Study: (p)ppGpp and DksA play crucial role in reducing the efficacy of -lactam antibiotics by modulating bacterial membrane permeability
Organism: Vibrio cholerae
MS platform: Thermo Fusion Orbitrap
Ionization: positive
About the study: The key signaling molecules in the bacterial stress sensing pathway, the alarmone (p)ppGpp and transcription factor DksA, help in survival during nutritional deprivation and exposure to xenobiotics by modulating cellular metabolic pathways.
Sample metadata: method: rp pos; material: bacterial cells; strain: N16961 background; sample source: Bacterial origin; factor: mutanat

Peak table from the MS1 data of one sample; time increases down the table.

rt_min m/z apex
13.11 203.0591 4.2e3
13.11 334.1439 3.8e3
13.14 357.0669 5.7e3
13.14 237.1465 4.2e3
13.14 131.9615 3.9e3
13.16 169.1223 1.4e4
13.16 194.1468 4.4e3
13.16 143.9969 4.2e3
13.19 223.0965 4.3e3
13.19 167.0684 4.1e3
13.19 617.1977 3.1e3
13.22 115.0386 5.8e3
13.22 158.0029 5.5e3
13.22 146.9741 5.4e3
13.22 143.0816 5.3e3
13.22 195.0995 4.3e3
13.25 148.9758 3.1e4
13.25 217.1588 4.3e3
13.29 169.0859 5.9e3
13.29 305.2517 3.3e3
13.32 129.0546 7.7e3
13.32 187.1692 6.5e3
13.32 197.1169 5.4e3
13.32 203.1431 5.0e3
13.32 277.0960 4.6e3
13.32 141.0659 3.8e3
13.35 215.2006 5.3e3
13.35 186.1570 3.8e3
13.35 221.1173 3.6e3
13.35 177.1274 3.2e3
13.38 374.1030 6.1e3
13.38 265.2164 4.0e3
13.41 218.2196 6.6e3
13.41 219.2108 4.5e3
13.41 252.1888 4.2e3
13.41 369.3518 3.6e3
13.43 278.1833 4.7e3
13.43 293.2880 4.3e3
13.43 118.0945 3.1e3
13.46 162.9914 3.7e4
13.46 183.1016 9.9e3
13.46 152.0165 4.7e3
13.46 161.9696 4.3e3
13.46 122.0894 2.9e3
13.49 179.1057 4.4e3
13.52 88.0395 5.3e3
13.52 100.0394 4.9e3
13.52 207.2108 4.3e3
13.52 117.1023 4.0e3
13.55 129.0545 5.8e3
13.55 251.2370 5.3e3
13.55 173.0790 4.8e3
13.55 278.2328 4.6e3
13.55 115.0867 4.5e3
13.55 279.2725 2.7e3
13.58 165.0910 2.7e4
13.58 141.0911 1.8e4
13.58 167.1066 1.4e4
13.58 158.0812 4.7e3
13.58 428.3819 4.5e3
13.58 139.0503 3.9e3
13.58 158.0965 3.4e3
13.61 148.9758 3.6e4
13.61 297.2789 5.0e3
13.61 103.9782 4.0e3
13.61 136.1203 4.0e3
13.61 175.9852 3.9e3
13.61 207.1371 3.4e3
13.64 239.0950 5.8e3
13.64 469.0990 5.3e3
13.64 81.0530 3.1e3
13.67 111.0554 5.4e3
13.67 179.1795 4.0e3
13.67 137.0296 3.2e3
13.70 223.1605 3.7e3
13.73 120.9808 1.4e4
13.73 306.2429 4.6e3
13.76 153.0541 4.8e3
13.76 321.3195 4.0e3
13.79 162.9914 3.0e4
13.79 165.0245 3.5e3
13.88 148.9758 3.4e4
13.88 152.0165 4.5e3
13.94 165.0910 2.8e4
